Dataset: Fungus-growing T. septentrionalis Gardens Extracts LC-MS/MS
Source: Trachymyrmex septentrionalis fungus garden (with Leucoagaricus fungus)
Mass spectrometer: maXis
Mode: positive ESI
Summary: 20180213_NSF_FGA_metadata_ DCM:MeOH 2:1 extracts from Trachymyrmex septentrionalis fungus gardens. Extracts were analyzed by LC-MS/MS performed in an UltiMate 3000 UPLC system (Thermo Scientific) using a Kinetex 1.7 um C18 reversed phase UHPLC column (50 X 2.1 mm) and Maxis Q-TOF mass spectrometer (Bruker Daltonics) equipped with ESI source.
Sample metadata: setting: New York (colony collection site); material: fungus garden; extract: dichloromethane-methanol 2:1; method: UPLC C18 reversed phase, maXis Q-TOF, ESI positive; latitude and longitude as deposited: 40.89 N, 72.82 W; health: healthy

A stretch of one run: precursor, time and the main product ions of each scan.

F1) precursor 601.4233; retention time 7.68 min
| m/z | rel. int. |
|---|---|
| 211.0563 | 30 |
| 233.1805 | 37 |
| 287.1492 | 29 |
| 313.2071 | 27 |
| 387.2380 | 30 |
| 389.2551 | 94 |
| 447.2921 | 100 |
| 448.2946 | 35 |
| 543.3883 | 78 |
| 598.4379 | 32 |

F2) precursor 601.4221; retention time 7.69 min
| m/z | rel. int. |
|---|---|
| 117.0935 | 80 |
| 139.0728 | 52 |
| 361.2115 | 57 |
| 387.2319 | 53 |
| 389.2459 | 100 |
| 447.3072 | 74 |
| 505.3253 | 95 |
| 506.3338 | 57 |
| 543.3812 | 64 |
| 563.3727 | 82 |

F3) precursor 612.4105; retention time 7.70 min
| m/z | rel. int. |
|---|---|
| 151.0840 | 3 |
| 203.0468 | 3 |
| 217.1210 | 4 |
| 273.1933 | 4 |
| 319.0771 | 4 |
| 380.1030 | 4 |
| 549.2475 | 5 |
| 563.3746 | 3 |
| 610.2799 | 6 |
| 612.4135 | 100 |

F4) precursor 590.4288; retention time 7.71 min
| m/z | rel. int. |
|---|---|
| 117.0889 | 66 |
| 175.1314 | 55 |
| 273.1844 | 48 |
| 411.3629 | 49 |
| 418.2203 | 59 |
| 530.3539 | 100 |
| 531.3317 | 48 |
| 543.8474 | 44 |
| 587.4191 | 55 |
| 588.3604 | 56 |

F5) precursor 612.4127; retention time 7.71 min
| m/z | rel. int. |
|---|---|
| 233.1612 | 5 |
| 235.1326 | 6 |
| 309.1377 | 4 |
| 312.1842 | 4 |
| 403.1617 | 4 |
| 437.2902 | 4 |
| 448.2940 | 7 |
| 609.2651 | 9 |
| 609.3713 | 6 |
| 612.4137 | 100 |

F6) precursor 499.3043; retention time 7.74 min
| m/z | rel. int. |
|---|---|
| 141.0253 | 3 |
| 181.0239 | 2 |
| 212.1229 | 3 |
| 335.2186 | 26 |
| 336.2262 | 4 |
| 423.3337 | 3 |
| 436.9280 | 2 |
| 483.3438 | 4 |
| 497.3356 | 2 |
| 499.3020 | 100 |

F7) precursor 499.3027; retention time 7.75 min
| m/z | rel. int. |
|---|---|
| 117.0726 | 10 |
| 118.0900 | 3 |
| 119.0878 | 3 |
| 120.0852 | 3 |
| 225.1214 | 3 |
| 229.1026 | 9 |
| 251.1750 | 3 |
| 335.2160 | 16 |
| 423.3187 | 6 |
| 499.3029 | 100 |

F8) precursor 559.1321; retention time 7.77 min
| m/z | rel. int. |
|---|---|
| 169.0461 | 8 |
| 193.0951 | 9 |
| 207.0280 | 9 |
| 223.0627 | 13 |
| 225.0610 | 13 |
| 266.9988 | 9 |
| 279.1215 | 11 |
| 341.0529 | 9 |
| 355.0654 | 9 |
| 559.1274 | 100 |

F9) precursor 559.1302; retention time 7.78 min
| m/z | rel. int. |
|---|---|
| 177.0931 | 86 |
| 179.1435 | 75 |
| 247.1077 | 75 |
| 270.2361 | 86 |
| 271.2427 | 81 |
| 286.0078 | 82 |
| 310.3683 | 100 |
| 357.0673 | 75 |
| 358.0733 | 91 |
| 403.1366 | 74 |

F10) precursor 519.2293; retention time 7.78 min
| m/z | rel. int. |
|---|---|
| 109.1067 | 33 |
| 149.0409 | 16 |
| 172.8485 | 15 |
| 196.0659 | 14 |
| 225.1004 | 14 |
| 301.0672 | 22 |
| 303.1663 | 16 |
| 337.2471 | 15 |
| 517.3634 | 64 |
| 519.2344 | 100 |

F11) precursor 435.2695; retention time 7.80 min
| m/z | rel. int. |
|---|---|
| 100.1158 | 13 |
| 133.1038 | 14 |
| 167.9941 | 100 |
| 168.9991 | 17 |
| 181.0918 | 11 |
| 185.1321 | 19 |
| 232.0259 | 12 |
| 326.0801 | 11 |
| 419.1699 | 13 |
| 435.2731 | 46 |

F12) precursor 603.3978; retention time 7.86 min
| m/z | rel. int. |
|---|---|
| 148.0795 | 12 |
| 269.1587 | 12 |
| 325.2200 | 16 |
| 334.1334 | 23 |
| 387.2607 | 15 |
| 391.2359 | 12 |
| 481.2938 | 11 |
| 507.3276 | 12 |
| 543.3798 | 35 |
| 603.3928 | 100 |

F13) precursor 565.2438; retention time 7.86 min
| m/z | rel. int. |
|---|---|
| 278.1416 | 9 |
| 477.2746 | 15 |
| 493.2583 | 14 |
| 503.2460 | 48 |
| 504.2474 | 16 |
| 505.3298 | 10 |
| 521.2562 | 16 |
| 522.2665 | 13 |
| 537.2415 | 9 |
| 565.2394 | 100 |

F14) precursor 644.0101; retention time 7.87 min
| m/z | rel. int. |
|---|---|
| 96.0868 | 5 |
| 99.0797 | 8 |
| 117.0921 | 6 |
| 135.1233 | 8 |
| 184.0733 | 6 |
| 393.2462 | 5 |
| 566.2460 | 6 |
| 641.4285 | 100 |
| 641.9384 | 88 |
| 642.4451 | 26 |

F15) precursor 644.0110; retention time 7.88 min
| m/z | rel. int. |
|---|---|
| 111.1090 | 4 |
| 121.0089 | 4 |
| 173.1274 | 4 |
| 251.1404 | 5 |
| 440.2219 | 5 |
| 481.3685 | 4 |
| 641.4315 | 95 |
| 641.9354 | 100 |
| 642.4372 | 32 |
| 644.0155 | 8 |

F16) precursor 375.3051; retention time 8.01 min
| m/z | rel. int. |
|---|---|
| 157.1003 | 93 |
| 195.1166 | 58 |
| 209.1324 | 45 |
| 235.1459 | 64 |
| 237.1614 | 37 |
| 249.1623 | 95 |
| 250.1673 | 100 |
| 251.1746 | 53 |
| 252.1798 | 37 |
| 375.3007 | 99 |

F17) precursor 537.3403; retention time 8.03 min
| m/z | rel. int. |
|---|---|
| 195.0625 | 20 |
| 213.0767 | 39 |
| 408.7909 | 22 |
| 477.3161 | 37 |
| 495.3479 | 20 |
| 535.2727 | 19 |
| 535.3242 | 49 |
| 535.3655 | 19 |
| 535.4766 | 56 |
| 537.3363 | 100 |

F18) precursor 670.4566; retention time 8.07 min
| m/z | rel. int. |
|---|---|
| 175.1311 | 4 |
| 185.1191 | 4 |
| 281.1048 | 4 |
| 409.3370 | 4 |
| 445.2824 | 4 |
| 448.3062 | 5 |
| 622.0297 | 10 |
| 644.5750 | 4 |
| 667.4620 | 5 |
| 670.4559 | 100 |

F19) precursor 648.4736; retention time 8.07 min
| m/z | rel. int. |
|---|---|
| 117.0855 | 39 |
| 157.1232 | 87 |
| 175.1355 | 56 |
| 181.1215 | 32 |
| 280.1876 | 34 |
| 400.2486 | 32 |
| 457.3796 | 37 |
| 568.4150 | 99 |
| 586.4353 | 32 |
| 646.4392 | 100 |

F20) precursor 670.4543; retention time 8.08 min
| m/z | rel. int. |
|---|---|
| 109.1034 | 7 |
| 263.2071 | 4 |
| 311.1232 | 4 |
| 390.3068 | 4 |
| 447.2920 | 4 |
| 500.3262 | 6 |
| 575.5020 | 8 |
| 622.0345 | 7 |
| 667.4717 | 4 |
| 670.4584 | 100 |

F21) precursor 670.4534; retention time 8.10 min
| m/z | rel. int. |
|---|---|
| 247.1363 | 5 |
| 331.7320 | 4 |
| 333.2380 | 4 |
| 463.2901 | 5 |
| 505.3180 | 7 |
| 575.4995 | 7 |
| 622.0414 | 4 |
| 667.2806 | 5 |
| 668.5762 | 5 |
| 670.4545 | 100 |

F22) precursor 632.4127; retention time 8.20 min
| m/z | rel. int. |
|---|---|
| 266.1358 | 26 |
| 290.1347 | 20 |
| 293.1789 | 21 |
| 460.2798 | 21 |
| 572.3948 | 53 |
| 573.3952 | 16 |
| 629.2706 | 16 |
| 629.4036 | 31 |
| 630.4018 | 38 |
| 632.4153 | 100 |

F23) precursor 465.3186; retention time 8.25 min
| m/z | rel. int. |
|---|---|
| 95.0787 | 18 |
| 113.0593 | 17 |
| 137.0243 | 15 |
| 141.0566 | 38 |
| 170.1065 | 14 |
| 171.1949 | 16 |
| 354.2017 | 18 |
| 387.1949 | 17 |
| 463.3034 | 46 |
| 465.3179 | 100 |

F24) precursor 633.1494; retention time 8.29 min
| m/z | rel. int. |
|---|---|
| 248.1282 | 36 |
| 266.1334 | 16 |
| 284.1497 | 16 |
| 293.1700 | 73 |
| 301.0600 | 16 |
| 358.0671 | 16 |
| 630.3863 | 18 |
| 631.3781 | 35 |
| 631.4263 | 18 |
| 633.1458 | 100 |

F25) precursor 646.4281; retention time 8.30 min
| m/z | rel. int. |
|---|---|
| 207.1375 | 6 |
| 234.1506 | 12 |
| 262.1371 | 8 |
| 280.1545 | 10 |
| 474.2808 | 11 |
| 534.3056 | 16 |
| 535.3143 | 5 |
| 586.4072 | 21 |
| 587.4095 | 9 |
| 646.4307 | 100 |

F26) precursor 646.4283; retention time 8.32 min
| m/z | rel. int. |
|---|---|
| 234.1491 | 19 |
| 262.1416 | 8 |
| 280.1535 | 14 |
| 338.3394 | 7 |
| 391.3074 | 5 |
| 474.2820 | 12 |
| 534.3023 | 11 |
| 586.4025 | 23 |
| 587.4100 | 5 |
| 646.4276 | 100 |

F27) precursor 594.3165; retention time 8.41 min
| m/z | rel. int. |
|---|---|
| 97.0664 | 2 |
| 117.0718 | 3 |
| 119.0846 | 2 |
| 232.1361 | 2 |
| 234.1117 | 2 |
| 236.1265 | 2 |
| 244.1116 | 3 |
| 245.1232 | 3 |
| 362.1945 | 2 |
| 594.3141 | 100 |

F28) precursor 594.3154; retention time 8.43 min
| m/z | rel. int. |
|---|---|
| 107.0481 | 2 |
| 117.0697 | 11 |
| 136.1185 | 2 |
| 147.1141 | 2 |
| 171.0167 | 2 |
| 244.1122 | 6 |
| 293.1368 | 2 |
| 323.0457 | 3 |
| 355.2581 | 2 |
| 594.3173 | 100 |

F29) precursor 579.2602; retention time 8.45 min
| m/z | rel. int. |
|---|---|
| 117.0724 | 19 |
| 420.2349 | 22 |
| 421.2339 | 16 |
| 473.1936 | 12 |
| 493.2109 | 13 |
| 503.2466 | 98 |
| 504.2444 | 27 |
| 535.2660 | 73 |
| 536.2796 | 16 |
| 579.2609 | 100 |

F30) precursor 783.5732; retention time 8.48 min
| m/z | rel. int. |
|---|---|
| 184.0724 | 35 |
| 301.1397 | 12 |
| 393.2970 | 100 |
| 394.2997 | 14 |
| 395.3023 | 3 |
| 413.2665 | 47 |
| 414.2668 | 16 |

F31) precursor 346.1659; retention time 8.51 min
| m/z | rel. int. |
|---|---|
| 109.1032 | 13 |
| 122.0994 | 14 |
| 123.1159 | 64 |
| 146.1065 | 11 |
| 167.9959 | 100 |
| 168.9953 | 35 |
| 208.0223 | 48 |
| 234.0385 | 20 |
| 253.0868 | 13 |
| 346.1680 | 30 |

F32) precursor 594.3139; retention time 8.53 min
| m/z | rel. int. |
|---|---|
| 117.0713 | 8 |
| 188.1104 | 2 |
| 190.1233 | 2 |
| 230.0997 | 2 |
| 244.1143 | 7 |
| 245.1175 | 4 |
| 246.1269 | 2 |
| 286.1454 | 4 |
| 287.1482 | 2 |
| 594.3201 | 100 |

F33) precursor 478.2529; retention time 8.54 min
| m/z | rel. int. |
|---|---|
| 136.9970 | 4 |
| 155.1111 | 4 |
| 191.1055 | 4 |
| 225.0485 | 4 |
| 244.1088 | 4 |
| 324.1670 | 3 |
| 361.1797 | 5 |
| 455.3476 | 5 |
| 476.3667 | 6 |
| 478.2523 | 100 |

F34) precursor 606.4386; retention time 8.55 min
| m/z | rel. int. |
|---|---|
| 217.1242 | 40 |
| 219.1405 | 27 |
| 235.1108 | 19 |
| 235.1362 | 21 |
| 258.1491 | 66 |
| 276.1581 | 100 |
| 322.1677 | 37 |
| 336.1794 | 50 |
| 434.2870 | 20 |
| 606.4304 | 53 |

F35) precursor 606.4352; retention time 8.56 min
| m/z | rel. int. |
|---|---|
| 177.0890 | 17 |
| 217.1224 | 23 |
| 235.1294 | 18 |
| 258.1484 | 36 |
| 276.1593 | 100 |
| 277.1632 | 14 |
| 322.1644 | 51 |
| 336.1807 | 49 |
| 434.2911 | 35 |
| 606.4373 | 39 |

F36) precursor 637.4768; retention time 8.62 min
| m/z | rel. int. |
|---|---|
| 145.0264 | 25 |
| 177.0547 | 100 |
| 223.1427 | 40 |
| 269.1494 | 41 |
| 363.2629 | 20 |
| 381.2762 | 27 |
| 423.2802 | 23 |
| 465.3318 | 13 |
| 553.4178 | 16 |
| 577.4524 | 20 |

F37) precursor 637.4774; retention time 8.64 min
| m/z | rel. int. |
|---|---|
| 177.0555 | 88 |
| 223.1441 | 100 |
| 251.1385 | 53 |
| 269.1490 | 100 |
| 311.1616 | 38 |
| 381.2751 | 76 |
| 423.2973 | 34 |
| 465.3344 | 48 |
| 553.4271 | 34 |
| 637.4756 | 46 |

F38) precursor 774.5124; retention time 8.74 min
| m/z | rel. int. |
|---|---|
| 175.1344 | 6 |
| 184.0742 | 33 |
| 270.1423 | 7 |
| 334.1599 | 15 |
| 335.1665 | 6 |
| 662.3938 | 8 |
| 714.5009 | 29 |
| 715.4948 | 9 |
| 772.4947 | 20 |
| 774.5139 | 100 |

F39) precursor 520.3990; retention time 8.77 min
| m/z | rel. int. |
|---|---|
| 149.0953 | 11 |
| 190.1196 | 8 |
| 191.1068 | 21 |
| 232.1318 | 14 |
| 250.1436 | 100 |
| 251.1459 | 15 |
| 278.1381 | 20 |
| 296.1502 | 22 |
| 408.2789 | 10 |
| 520.3940 | 24 |

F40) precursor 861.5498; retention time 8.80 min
| m/z | rel. int. |
|---|---|
| 415.1742 | 96 |
| 416.1792 | 41 |
| 471.2386 | 100 |
| 472.2448 | 16 |
| 527.2982 | 74 |
| 528.3021 | 30 |
| 563.2246 | 19 |
| 581.2373 | 15 |
| 619.2968 | 18 |
| 675.3480 | 13 |

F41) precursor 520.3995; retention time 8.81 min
| m/z | rel. int. |
|---|---|
| 149.0941 | 23 |
| 190.1203 | 24 |
| 191.1059 | 22 |
| 192.1149 | 8 |
| 232.1336 | 8 |
| 250.1447 | 100 |
| 251.1498 | 8 |
| 278.1395 | 10 |
| 296.1494 | 21 |
| 520.4027 | 27 |

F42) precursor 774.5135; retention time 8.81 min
| m/z | rel. int. |
|---|---|
| 184.0752 | 14 |
| 316.1562 | 6 |
| 334.1669 | 16 |
| 447.2914 | 8 |
| 505.3271 | 8 |
| 712.4761 | 7 |
| 714.5009 | 14 |
| 715.4921 | 13 |
| 772.4828 | 9 |
| 774.5129 | 100 |

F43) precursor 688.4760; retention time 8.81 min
| m/z | rel. int. |
|---|---|
| 244.1375 | 4 |
| 290.1466 | 5 |
| 308.1472 | 17 |
| 309.1623 | 5 |
| 516.3278 | 13 |
| 576.3517 | 9 |
| 628.4548 | 19 |
| 629.4681 | 5 |
| 686.4595 | 7 |
| 688.4756 | 100 |

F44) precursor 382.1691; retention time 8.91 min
| m/z | rel. int. |
|---|---|
| 123.0114 | 6 |
| 165.9781 | 14 |
| 166.9887 | 18 |
| 199.9654 | 100 |
| 201.0183 | 6 |
| 201.9628 | 11 |
| 202.9713 | 4 |
| 232.9544 | 5 |
| 340.3579 | 32 |
| 341.3633 | 8 |

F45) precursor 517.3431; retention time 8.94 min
| m/z | rel. int. |
|---|---|
| 137.1360 | 13 |
| 251.0461 | 61 |
| 252.0461 | 17 |
| 307.1116 | 100 |
| 308.0938 | 12 |
| 311.3207 | 16 |
| 363.1707 | 87 |
| 364.1762 | 28 |
| 419.2384 | 15 |
| 515.3585 | 23 |

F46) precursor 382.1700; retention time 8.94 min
| m/z | rel. int. |
|---|---|
| 157.1163 | 12 |
| 158.1140 | 12 |
| 165.9779 | 48 |
| 166.9851 | 63 |
| 199.9641 | 100 |
| 200.9696 | 11 |
| 201.9610 | 11 |
| 291.1866 | 13 |
| 340.3596 | 82 |
| 341.3589 | 14 |

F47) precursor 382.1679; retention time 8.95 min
| m/z | rel. int. |
|---|---|
| 158.1000 | 13 |
| 165.9782 | 26 |
| 166.9892 | 16 |
| 196.0860 | 9 |
| 199.9650 | 100 |
| 200.9628 | 12 |
| 201.9584 | 9 |
| 292.1907 | 8 |
| 340.3683 | 12 |
| 364.2750 | 12 |

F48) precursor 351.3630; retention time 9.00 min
| m/z | rel. int. |
|---|---|
| 95.1078 | 17 |
| 109.0912 | 21 |
| 151.1089 | 12 |
| 153.9647 | 5 |
| 165.0895 | 12 |
| 268.1087 | 12 |
| 312.3456 | 12 |
| 323.1946 | 10 |
| 349.1915 | 13 |
| 351.3629 | 100 |

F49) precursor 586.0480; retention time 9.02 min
| m/z | rel. int. |
|---|---|
| 136.0807 | 16 |
| 153.1344 | 18 |
| 161.1316 | 12 |
| 255.1318 | 12 |
| 266.9223 | 12 |
| 383.0585 | 14 |
| 393.9636 | 21 |
| 557.9323 | 12 |
| 558.0142 | 100 |
| 586.0555 | 45 |

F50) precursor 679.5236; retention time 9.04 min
| m/z | rel. int. |
|---|---|
| 279.1378 | 18 |
| 391.2634 | 100 |
| 392.2831 | 16 |
| 409.2701 | 14 |
| 410.2782 | 9 |
| 465.3276 | 13 |
| 521.4002 | 19 |
| 595.4703 | 13 |
| 677.4182 | 11 |
| 679.5208 | 22 |

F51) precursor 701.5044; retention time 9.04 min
| m/z | rel. int. |
|---|---|
| 109.1130 | 20 |
| 145.1029 | 18 |
| 191.0825 | 17 |
| 203.1750 | 16 |
| 231.1204 | 17 |
| 459.3197 | 22 |
| 459.3708 | 15 |
| 589.3835 | 31 |
| 699.3755 | 35 |
| 701.5051 | 100 |

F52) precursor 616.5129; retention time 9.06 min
| m/z | rel. int. |
|---|---|
| 95.0880 | 43 |
| 153.0220 | 42 |
| 159.0770 | 48 |
| 172.0978 | 100 |
| 186.1112 | 69 |
| 190.1060 | 47 |
| 507.2878 | 49 |
| 539.9979 | 74 |
| 584.4875 | 50 |
| 613.3196 | 42 |

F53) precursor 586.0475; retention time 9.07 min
| m/z | rel. int. |
|---|---|
| 127.9898 | 20 |
| 347.2269 | 17 |
| 411.3583 | 29 |
| 413.9798 | 17 |
| 459.3589 | 17 |
| 475.9791 | 21 |
| 522.0512 | 17 |
| 558.0067 | 75 |
| 559.0110 | 28 |
| 586.0549 | 100 |

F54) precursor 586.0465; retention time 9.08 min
| m/z | rel. int. |
|---|---|
| 133.0997 | 23 |
| 167.1078 | 16 |
| 173.1302 | 15 |
| 269.2263 | 16 |
| 325.2900 | 16 |
| 412.3680 | 26 |
| 475.9877 | 30 |
| 478.0008 | 16 |
| 558.0150 | 100 |
| 586.0487 | 30 |

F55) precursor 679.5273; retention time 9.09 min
| m/z | rel. int. |
|---|---|
| 233.1263 | 16 |
| 335.1966 | 100 |
| 336.2027 | 16 |
| 378.3304 | 20 |
| 391.2605 | 24 |
| 431.3379 | 14 |
| 465.3324 | 74 |
| 466.3279 | 15 |
| 477.6801 | 15 |
| 595.4594 | 34 |

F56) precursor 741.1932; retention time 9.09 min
| m/z | rel. int. |
|---|---|
| 149.0456 | 32 |
| 225.0434 | 36 |
| 239.0966 | 39 |
| 281.0510 | 100 |
| 299.0626 | 87 |
| 300.0611 | 37 |
| 341.0130 | 47 |
| 344.9778 | 32 |
| 359.0345 | 46 |
| 415.0348 | 47 |

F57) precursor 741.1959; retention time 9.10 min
| m/z | rel. int. |
|---|---|
| 147.0672 | 26 |
| 149.0454 | 28 |
| 239.0943 | 25 |
| 281.0521 | 45 |
| 299.0618 | 100 |
| 300.0612 | 33 |
| 341.0168 | 49 |
| 355.0706 | 31 |
| 359.0257 | 47 |
| 415.0359 | 45 |

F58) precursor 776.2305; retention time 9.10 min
| m/z | rel. int. |
|---|---|
| 184.0723 | 81 |
| 281.0511 | 48 |
| 285.0123 | 42 |
| 299.0608 | 59 |
| 355.0684 | 100 |
| 356.0712 | 51 |
| 357.0642 | 30 |
| 359.0239 | 55 |
| 371.1063 | 29 |
| 429.0881 | 31 |

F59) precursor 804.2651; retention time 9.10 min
| m/z | rel. int. |
|---|---|
| 111.0449 | 12 |
| 184.0714 | 100 |
| 293.1744 | 18 |
| 313.2036 | 15 |
| 438.3831 | 13 |
| 463.2822 | 13 |
| 527.2759 | 14 |
| 606.5467 | 18 |
| 801.5576 | 33 |
| 802.5559 | 15 |

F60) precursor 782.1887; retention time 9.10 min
| m/z | rel. int. |
|---|---|
| 177.1665 | 17 |
| 184.0750 | 68 |
| 185.0654 | 18 |
| 287.0101 | 17 |
| 306.1591 | 15 |
| 309.1049 | 19 |
| 357.0651 | 31 |
| 359.0506 | 15 |
| 421.2640 | 14 |
| 782.1940 | 100 |
